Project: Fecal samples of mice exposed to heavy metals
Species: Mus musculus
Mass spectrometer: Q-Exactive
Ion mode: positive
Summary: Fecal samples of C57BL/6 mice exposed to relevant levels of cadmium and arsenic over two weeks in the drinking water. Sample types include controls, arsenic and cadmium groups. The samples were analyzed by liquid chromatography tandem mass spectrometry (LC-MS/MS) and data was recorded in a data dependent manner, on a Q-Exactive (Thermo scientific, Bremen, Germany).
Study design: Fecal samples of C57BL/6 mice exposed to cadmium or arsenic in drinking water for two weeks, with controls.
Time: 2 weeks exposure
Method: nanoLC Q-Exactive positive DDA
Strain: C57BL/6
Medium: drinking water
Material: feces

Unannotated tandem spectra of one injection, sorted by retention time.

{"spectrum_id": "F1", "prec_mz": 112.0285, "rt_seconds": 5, "productMz": [56.9657, 57.0344, 62.0028, 66.0052, 74.9761, 75.0104, 75.0448, 81.0104, 84.0156, 86.9760, 90.0156, 93.0208, 103.0233, 112.0286], "relInt": [16, 2, 2, 6, 2, 54, 1, 3, 100, 1, 5, 20, 1, 1]}

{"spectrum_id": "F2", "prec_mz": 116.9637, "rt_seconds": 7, "productMz": [70.0659, 71.0691, 72.9378, 99.0446], "relInt": [100, 20, 1, 2]}

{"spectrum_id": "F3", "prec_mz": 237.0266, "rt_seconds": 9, "productMz": [72.9379, 89.9404, 90.9483, 102.9483, 107.9510, 114.9686, 115.9559, 118.9431, 125.9613, 131.9508, 133.9664, 135.9457, 144.9788, 145.9664, 146.9946, 147.9819, 149.9614, 151.9770, 162.0452, 162.9894, 163.9768, 164.9848, 165.9927, 170.9949, 175.9979, 177.0007, 177.9926, 179.9719, 181.9878, 189.0052, 189.9927, 205.0002, 206.9957, 208.0035, 237.0262], "relInt": [2, 2, 2, 2, 3, 2, 4, 1, 1, 4, 6, 1, 3, 20, 1, 4, 4, 6, 2, 39, 19, 8, 7, 1, 4, 1, 100, 3, 1, 7, 8, 6, 5, 8, 18]}

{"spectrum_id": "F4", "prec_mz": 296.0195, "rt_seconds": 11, "productMz": [57.0345, 69.0344, 73.0292, 85.0291, 97.0291, 115.0393, 126.0550, 127.0393, 131.9509, 133.0500, 143.9507, 144.9589, 145.0500, 145.9663, 149.9615, 151.9773, 157.9665, 163.9769, 164.9850, 175.9770, 183.9824, 185.9616, 186.9694, 187.9772, 191.9723, 199.9773, 203.9727, 205.9876, 206.9956, 217.9877, 218.9956, 229.9880, 232.0040, 235.9982, 237.0068, 247.9983], "relInt": [2, 2, 4, 5, 4, 3, 2, 2, 4, 4, 2, 2, 2, 3, 3, 1, 3, 4, 3, 3, 4, 2, 6, 10, 2, 5, 3, 100, 29, 11, 6, 3, 4, 10, 1, 2]}

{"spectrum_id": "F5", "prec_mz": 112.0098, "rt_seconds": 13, "productMz": [56.9657, 57.0344, 66.0052, 74.9761, 75.0104, 75.0448, 81.0104, 84.0156, 84.0377, 86.9760, 90.0156, 93.0208, 99.0208, 103.0233], "relInt": [16, 2, 6, 1, 47, 1, 2, 100, 1, 2, 5, 29, 1, 1]}

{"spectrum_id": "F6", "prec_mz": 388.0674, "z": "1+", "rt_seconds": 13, "productMz": [73.0476, 85.0290, 91.0579, 145.9662, 157.9665, 163.9770, 175.9770, 177.9923, 183.9823, 185.9614, 186.9692, 187.9771, 189.9925, 191.9719, 199.9774, 201.9933, 203.9719, 205.9114, 205.9876, 206.9955, 217.9877, 218.9954, 221.9822, 229.9878, 232.0033, 233.9823, 235.9981, 237.0060, 238.0136, 247.9983, 259.9980, 266.0099, 278.0085, 285.0103, 296.0197, 355.0705], "relInt": [2, 1, 3, 2, 1, 4, 1, 3, 5, 2, 4, 5, 1, 4, 2, 2, 2, 1, 100, 10, 19, 4, 1, 6, 11, 1, 16, 4, 1, 2, 3, 2, 2, 3, 10, 2]}

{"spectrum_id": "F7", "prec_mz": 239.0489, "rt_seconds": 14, "productMz": [72.9377, 116.9637, 134.9745, 146.9742, 148.9899, 164.9276, 164.9846, 165.9872, 172.9898, 177.9926, 178.9951, 191.0003, 206.9953, 221.0108], "relInt": [1, 5, 1, 7, 4, 1, 100, 1, 3, 4, 5, 17, 14, 1]}

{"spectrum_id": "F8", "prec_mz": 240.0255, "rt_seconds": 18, "productMz": [57.0344, 72.9378, 73.0293, 85.0290, 90.9483, 102.9484, 106.9050, 114.0668, 116.9639, 117.9652, 120.0145, 134.9745, 144.9588, 145.9673, 146.9742, 147.9778, 148.9901, 149.9929, 150.9903, 163.9764, 164.9848, 165.0396, 165.9871, 166.9853, 172.9896, 173.9930, 177.9928, 178.9958, 179.9973, 191.0006, 192.0033, 198.9526, 206.9956, 207.9982, 208.9957, 240.0243], "relInt": [1, 2, 2, 1, 1, 1, 2, 2, 6, 1, 2, 2, 1, 1, 6, 2, 3, 2, 5, 2, 100, 1, 43, 3, 2, 2, 5, 4, 6, 12, 11, 2, 11, 9, 11, 36]}

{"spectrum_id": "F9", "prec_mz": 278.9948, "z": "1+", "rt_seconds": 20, "productMz": [57.0708, 149.0236, 150.9904, 152.9859, 164.9848, 166.9852, 167.0342, 168.9367, 168.9806, 184.9487, 185.9504, 186.9476, 187.9485, 204.9584, 208.9959, 210.9912, 234.0193, 241.0223, 243.0174], "relInt": [13, 98, 2, 2, 4, 4, 1, 1, 6, 5, 3, 100, 1, 3, 8, 9, 2, 8, 9]}

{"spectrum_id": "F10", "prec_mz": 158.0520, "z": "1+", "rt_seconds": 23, "productMz": [56.9657, 66.0051, 75.0104, 81.0104, 84.0156, 90.0156, 93.0209, 94.0181, 97.0234, 99.0208, 103.0233, 111.9689, 111.9955, 112.0285, 121.0337, 128.9510, 131.0020, 149.0125], "relInt": [2, 2, 14, 9, 33, 21, 8, 1, 1, 5, 16, 2, 1, 100, 2, 1, 2, 1]}

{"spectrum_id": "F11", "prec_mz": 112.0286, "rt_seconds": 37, "productMz": [56.9657, 57.0344, 62.0028, 66.0052, 67.0551, 69.0708, 70.9426, 71.0499, 74.9762, 75.0104, 75.0447, 81.0103, 84.0156, 84.0378, 86.9761, 89.0026, 90.0156, 93.0209, 95.0498, 99.0208, 112.0286], "relInt": [15, 2, 1, 4, 3, 1, 1, 1, 1, 39, 1, 2, 100, 1, 1, 1, 6, 34, 3, 2, 1]}

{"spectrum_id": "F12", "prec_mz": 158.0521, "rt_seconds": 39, "productMz": [55.9354, 56.9658, 66.0050, 69.0707, 70.9426, 75.0105, 81.0104, 83.0863, 84.0156, 85.9461, 90.0156, 93.0209, 94.0182, 95.0861, 95.9741, 96.9725, 97.0234, 99.0208, 102.0920, 103.0233, 103.9565, 111.9689, 111.9976, 112.0285, 112.9669, 121.0336, 128.9511, 129.9792, 131.0020, 135.9457, 139.9641, 149.0124], "relInt": [2, 1, 2, 2, 1, 12, 7, 1, 33, 1, 20, 9, 1, 1, 1, 1, 1, 5, 2, 15, 1, 7, 1, 100, 1, 3, 3, 1, 1, 1, 1, 1]}

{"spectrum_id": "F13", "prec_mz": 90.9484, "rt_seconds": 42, "productMz": [55.0552, 55.9353, 65.0395, 72.9379, 73.0294, 73.0476, 73.0656, 90.9484], "relInt": [4, 2, 2, 100, 2, 5, 1, 30]}

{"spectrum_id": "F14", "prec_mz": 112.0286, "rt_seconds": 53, "productMz": [56.9657, 57.0345, 62.0027, 66.0052, 67.0551, 69.0708, 70.9427, 71.0500, 74.9761, 75.0105, 75.0448, 81.0104, 83.9939, 84.0157, 86.9761, 89.0026, 90.0156, 93.0209, 95.0498, 95.0859], "relInt": [14, 3, 1, 4, 4, 2, 2, 2, 1, 45, 1, 2, 1, 100, 1, 2, 5, 28, 4, 1]}

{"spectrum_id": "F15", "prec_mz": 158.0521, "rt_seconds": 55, "productMz": [55.0552, 55.9353, 56.9657, 66.0051, 69.0707, 70.9426, 75.0105, 81.0105, 81.0706, 83.0863, 84.0156, 85.9461, 90.0156, 90.9485, 93.0209, 95.0862, 95.9739, 96.9723, 97.1018, 99.0208, 102.0919, 103.0234, 103.9564, 111.9688, 112.0285, 112.0592, 112.9670, 114.9719, 121.0338, 128.9511, 129.9793, 131.0018, 135.9456, 139.9634, 146.9615, 149.0127], "relInt": [2, 3, 1, 2, 3, 2, 12, 6, 2, 2, 33, 2, 22, 1, 10, 2, 2, 2, 2, 6, 2, 14, 2, 15, 100, 1, 2, 2, 3, 7, 3, 1, 4, 2, 2, 1]}

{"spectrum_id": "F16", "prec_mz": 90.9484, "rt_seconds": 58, "productMz": [55.0552, 55.9352, 56.9658, 65.0394, 72.9379, 73.0293, 73.0477, 90.9483], "relInt": [4, 2, 1, 2, 100, 2, 6, 30]}

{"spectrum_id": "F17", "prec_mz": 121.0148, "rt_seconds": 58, "productMz": [56.9657, 67.9357, 75.0105, 77.0393, 84.0157, 84.9388, 84.9603, 85.9461, 90.0156, 91.0548, 93.0209, 93.0705, 95.0497, 102.9708, 103.0546, 103.9565, 105.0452], "relInt": [4, 4, 4, 1, 10, 2, 100, 13, 1, 4, 3, 9, 5, 8, 2, 6, 2]}

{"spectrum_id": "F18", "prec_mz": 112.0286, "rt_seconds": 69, "productMz": [56.9657, 57.0345, 62.0026, 66.0053, 67.0551, 69.0707, 70.9426, 71.0500, 71.9410, 74.9761, 75.0104, 81.0104, 84.0156, 85.0654, 86.9761, 89.0026, 90.0155, 93.0209, 93.0706, 95.0497, 95.0862, 99.0209, 103.0233, 112.0285], "relInt": [15, 3, 1, 4, 5, 3, 2, 2, 1, 1, 44, 3, 100, 1, 1, 3, 5, 26, 1, 4, 1, 1, 3, 3]}

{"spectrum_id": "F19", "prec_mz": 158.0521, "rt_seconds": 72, "productMz": [55.0552, 55.9354, 57.0344, 66.0050, 69.0708, 70.9426, 75.0105, 81.0104, 81.0706, 83.0863, 84.0157, 85.9461, 90.0156, 90.9484, 93.0209, 93.0705, 95.0862, 95.9740, 96.9725, 97.1018, 99.0208, 102.0918, 103.0233, 103.9565, 107.9509, 111.9688, 112.0285, 112.9671, 114.9721, 121.0150, 128.9511, 129.9793, 135.9457, 139.9634, 146.9619, 153.9563], "relInt": [3, 9, 3, 3, 8, 4, 11, 6, 2, 4, 32, 3, 20, 3, 11, 3, 4, 4, 5, 3, 6, 4, 14, 4, 3, 32, 100, 5, 4, 3, 18, 7, 10, 4, 5, 3]}

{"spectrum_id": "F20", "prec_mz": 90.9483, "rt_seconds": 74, "productMz": [55.0552, 55.9354, 65.0395, 72.9379, 73.0293, 73.0476, 73.0656, 90.9484], "relInt": [4, 2, 2, 100, 3, 5, 1, 31]}

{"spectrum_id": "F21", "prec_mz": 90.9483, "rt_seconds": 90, "productMz": [55.0552, 55.9354, 65.0396, 72.9379, 73.0292, 73.0477, 73.0656, 90.9484], "relInt": [4, 2, 2, 100, 2, 7, 1, 31]}

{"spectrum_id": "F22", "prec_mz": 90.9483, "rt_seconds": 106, "productMz": [55.0552, 55.9354, 65.0395, 72.9379, 73.0293, 73.0476, 73.0657, 90.9483], "relInt": [4, 2, 2, 100, 2, 6, 1, 29]}

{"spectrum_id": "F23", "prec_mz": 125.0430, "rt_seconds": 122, "productMz": [54.0348, 55.0552, 69.0343, 69.0708, 71.9301, 72.9379, 78.9978, 79.0550, 81.0706, 83.0498, 88.9328, 88.9532, 88.9911, 89.9405, 89.9625, 90.9483, 97.0082, 97.0288, 97.0654, 106.9431, 106.9671, 107.0014, 107.0860, 107.9509, 125.0432], "relInt": [1, 1, 1, 2, 18, 5, 3, 2, 2, 1, 3, 2, 1, 100, 1, 2, 11, 2, 1, 2, 4, 1, 2, 74, 11]}

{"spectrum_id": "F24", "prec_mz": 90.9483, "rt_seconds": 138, "productMz": [55.0552, 55.9354, 65.0396, 72.9379, 73.0292, 73.0477, 73.0657, 90.9483], "relInt": [5, 2, 2, 100, 3, 6, 1, 30]}

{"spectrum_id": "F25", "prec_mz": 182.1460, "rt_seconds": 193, "productMz": [91.0548, 95.0497, 119.0495, 123.0443, 136.0759, 137.0794, 147.0442, 163.9405, 165.0548, 166.0581], "relInt": [4, 1, 14, 27, 100, 2, 17, 2, 64, 2]}

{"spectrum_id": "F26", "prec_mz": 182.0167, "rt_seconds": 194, "productMz": [91.0548, 95.0497, 119.0495, 123.0443, 136.0349, 136.0759, 147.0442, 163.9405, 165.0548], "relInt": [4, 1, 15, 27, 1, 100, 18, 2, 67]}

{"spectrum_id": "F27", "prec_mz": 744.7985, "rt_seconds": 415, "productMz": [108.0449, 109.0289, 126.0553, 127.0395, 127.0588, 138.0552, 139.0588, 140.0346, 140.0708, 144.0658, 145.0692, 158.0450, 168.0658, 182.0816, 186.0763, 187.0809, 187.1079, 200.0922, 204.0870, 205.0904, 218.0681, 218.1025, 278.1240, 340.1604, 467.1882, 468.1913, 471.2215, 489.2316, 529.2250, 530.2288, 613.2489, 638.2820, 656.2947, 657.2934, 673.3157, 675.2852], "relInt": [3, 3, 100, 4, 5, 44, 3, 3, 3, 39, 2, 3, 14, 5, 43, 4, 9, 13, 17, 2, 7, 26, 31, 12, 28, 3, 2, 4, 23, 3, 2, 3, 4, 3, 2, 3]}

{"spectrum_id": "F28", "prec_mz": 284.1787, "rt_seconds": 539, "productMz": [70.0658, 84.0814, 87.0447, 89.0384, 89.0602, 90.0634, 116.0709, 133.0860, 134.0894, 177.1124, 178.1157, 284.1826], "relInt": [2, 2, 2, 1, 100, 34, 2, 30, 19, 3, 3, 1]}

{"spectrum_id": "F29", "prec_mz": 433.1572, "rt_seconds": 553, "productMz": [70.0668, 72.0824, 84.0824, 86.0981, 88.0401, 89.0613, 110.0718, 116.0711, 120.0813, 125.0711, 129.1026, 130.0654, 130.0866, 133.0863, 136.0760, 156.0771, 159.0932, 173.1293, 199.0539, 201.1238, 220.1454, 245.1863, 266.1532, 280.1663, 312.1382, 313.1414, 314.1538, 320.0739, 346.1252, 362.2709, 379.2964, 380.2807, 397.3066, 415.3178, 416.0802, 433.1570], "relInt": [10, 7, 9, 13, 2, 9, 4, 5, 2, 2, 3, 2, 3, 6, 2, 2, 2, 2, 3, 2, 2, 3, 2, 12, 100, 4, 3, 6, 3, 1, 5, 2, 6, 4, 2, 17]}

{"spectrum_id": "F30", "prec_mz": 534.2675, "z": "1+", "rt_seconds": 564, "productMz": [72.0815, 84.0815, 114.0917, 136.0182, 136.0620, 142.0864, 194.1180, 196.1336, 222.1129, 240.1232, 258.1340], "relInt": [7, 1, 21, 1, 100, 7, 4, 3, 2, 24, 2]}

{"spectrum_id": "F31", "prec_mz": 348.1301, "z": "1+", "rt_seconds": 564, "productMz": [132.0445, 244.1081, 330.1196, 331.1233, 348.1301], "relInt": [11, 14, 100, 3, 70]}

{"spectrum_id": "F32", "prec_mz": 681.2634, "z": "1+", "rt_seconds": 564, "productMz": [84.0450, 130.0502, 146.0603, 159.0919, 188.0707, 189.0741, 205.0974, 225.1025, 271.1082, 317.1136, 334.1402], "relInt": [2, 3, 3, 6, 100, 1, 37, 3, 2, 4, 10]}

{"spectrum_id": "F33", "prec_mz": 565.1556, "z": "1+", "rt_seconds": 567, "productMz": [70.0660, 72.0816, 84.0815, 86.0972, 110.0719, 116.0711, 120.0812, 295.0609, 307.0609, 321.0764, 325.0715, 335.0922, 337.0716, 349.0715, 351.0874, 355.0821, 361.0714, 363.0872, 367.0823, 373.0710, 379.0821, 391.0821, 403.0826, 409.0929, 415.0820, 421.0927, 427.1043, 433.0932, 439.1038, 445.0933, 457.0947, 463.1038, 475.1037, 481.1144, 493.1153, 511.1254], "relInt": [15, 9, 14, 22, 7, 9, 6, 48, 26, 6, 59, 7, 36, 70, 7, 11, 25, 17, 8, 17, 85, 100, 24, 77, 20, 16, 33, 38, 7, 17, 12, 18, 11, 25, 12, 16]}

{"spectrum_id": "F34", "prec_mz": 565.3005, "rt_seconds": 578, "productMz": [247.1327, 265.1434, 295.0600, 307.0600, 325.0704, 337.0704, 349.0704, 355.0811, 361.0704, 363.0862, 373.0703, 379.0808, 380.0844, 391.0807, 392.0844, 397.0918, 403.0811, 409.0913, 410.0951, 415.0801, 421.0918, 427.1024, 428.1062, 433.0917, 439.1026, 445.0914, 457.1002, 463.1026, 475.1027, 481.1130, 482.1166, 493.1131, 499.1239, 511.1237, 512.1273, 529.1342], "relInt": [7, 9, 29, 19, 44, 23, 49, 10, 17, 8, 9, 80, 9, 79, 9, 9, 19, 100, 12, 12, 14, 74, 8, 47, 9, 20, 14, 24, 17, 53, 7, 24, 14, 48, 7, 11]}

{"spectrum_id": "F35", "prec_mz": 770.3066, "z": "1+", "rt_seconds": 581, "productMz": [70.0659, 84.0815, 86.0971, 110.0718, 116.0711, 122.0605, 140.0708, 164.0708, 166.0866, 174.0555, 204.0659, 206.0822, 213.1241, 261.0939, 261.1210, 287.1391, 297.1238, 309.1219, 310.1322, 311.1398, 312.1474, 313.1187, 337.1189, 338.1263, 339.1339, 369.1451, 370.1526, 371.1602, 426.1689, 450.2043, 452.2194, 458.1765, 476.1827, 478.1986, 510.2253, 599.2516], "relInt": [5, 3, 4, 3, 3, 2, 6, 4, 22, 2, 2, 2, 4, 2, 2, 7, 6, 2, 2, 17, 5, 4, 100, 34, 8, 17, 5, 5, 2, 2, 24, 2, 2, 21, 4, 3]}

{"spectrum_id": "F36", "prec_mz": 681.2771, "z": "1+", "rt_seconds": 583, "productMz": [70.0660, 84.0814, 86.0971, 122.0605, 140.0709, 174.0554, 204.0659, 206.0817, 255.1132, 256.0975, 259.1082, 273.1240, 283.1079, 285.1239, 287.1032, 301.1186, 302.1233, 313.1190, 319.1292, 320.1322, 335.1242, 337.1411, 345.1451], "relInt": [1, 1, 1, 2, 12, 4, 16, 7, 3, 1, 13, 2, 2, 1, 1, 100, 2, 7, 69, 2, 2, 1, 1]}

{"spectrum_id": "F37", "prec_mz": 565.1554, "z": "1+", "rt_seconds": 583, "productMz": [70.0660, 84.0815, 86.0971, 110.0718, 116.0710, 295.0607, 307.0607, 325.0714, 335.0916, 337.0712, 349.0713, 351.0874, 355.0822, 361.0713, 363.0868, 367.0821, 373.0711, 375.0875, 379.0819, 391.0819, 397.0928, 403.0821, 409.0926, 415.0813, 421.0927, 427.1038, 433.0929, 439.1037, 445.0924, 451.1033, 457.0947, 463.1037, 475.1037, 481.1143, 493.1141, 511.1250], "relInt": [9, 6, 11, 5, 6, 46, 26, 59, 6, 34, 71, 6, 11, 24, 13, 10, 15, 5, 96, 100, 9, 24, 82, 18, 17, 42, 42, 8, 18, 5, 14, 20, 14, 29, 15, 21]}

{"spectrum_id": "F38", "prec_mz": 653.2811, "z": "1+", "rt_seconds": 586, "productMz": [70.0659, 84.0814, 86.0972, 110.0718, 116.0710, 120.0813, 122.0716, 140.0708, 148.0759, 164.0708, 166.0865, 174.0551, 261.1244, 287.1396, 297.1241, 311.1396, 312.1472, 312.1792, 313.1184, 313.1548, 337.1189, 338.1265, 339.1347, 340.1744, 341.1862, 342.1901, 357.1459, 359.1968, 360.2004, 388.1951, 432.1928, 452.2190, 453.2211, 458.1721, 476.1833, 478.1986], "relInt": [3, 2, 4, 2, 5, 2, 4, 10, 9, 28, 14, 2, 2, 11, 3, 100, 25, 2, 3, 7, 30, 11, 7, 2, 3, 4, 2, 2, 4, 2, 2, 86, 3, 3, 2, 4]}

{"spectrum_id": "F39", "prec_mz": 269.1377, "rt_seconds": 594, "productMz": [69.0707, 81.0706, 84.0815, 85.0291, 85.0655, 93.0705, 95.0498, 95.0861, 97.0655, 105.0704, 107.0861, 109.0653, 111.0810, 123.0431, 123.0809, 127.0758, 133.1015, 135.0808, 137.0601, 145.1014, 151.0757, 163.1121, 173.0963, 181.0850, 187.1122, 191.1072, 193.1229, 205.1227, 209.1176, 215.1071, 215.1432, 233.1176, 233.1536, 251.1284, 251.1653, 269.1370], "relInt": [12, 24, 19, 18, 13, 16, 18, 20, 17, 13, 16, 30, 12, 13, 16, 37, 12, 12, 20, 20, 13, 12, 12, 19, 33, 26, 12, 31, 22, 20, 12, 32, 27, 27, 14, 100]}

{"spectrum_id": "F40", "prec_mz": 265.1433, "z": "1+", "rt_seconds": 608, "productMz": [79.0550, 81.0706, 91.0549, 93.0706, 95.0498, 95.0861, 105.0704, 107.0860, 109.0653, 111.0445, 119.0860, 121.0652, 122.0717, 123.0445, 123.0809, 125.0965, 131.0859, 135.0807, 145.1015, 147.0807, 159.0808, 159.1171, 161.0964, 165.0914, 173.1329, 175.0758, 175.1121, 183.1173, 187.1122, 201.1279, 203.1070, 211.1127, 219.1385, 229.1225, 247.1330, 265.1427], "relInt": [57, 50, 38, 44, 42, 66, 62, 57, 40, 39, 61, 38, 47, 34, 37, 42, 42, 80, 49, 36, 46, 54, 44, 39, 63, 78, 50, 45, 51, 100, 43, 33, 43, 61, 65, 34]}
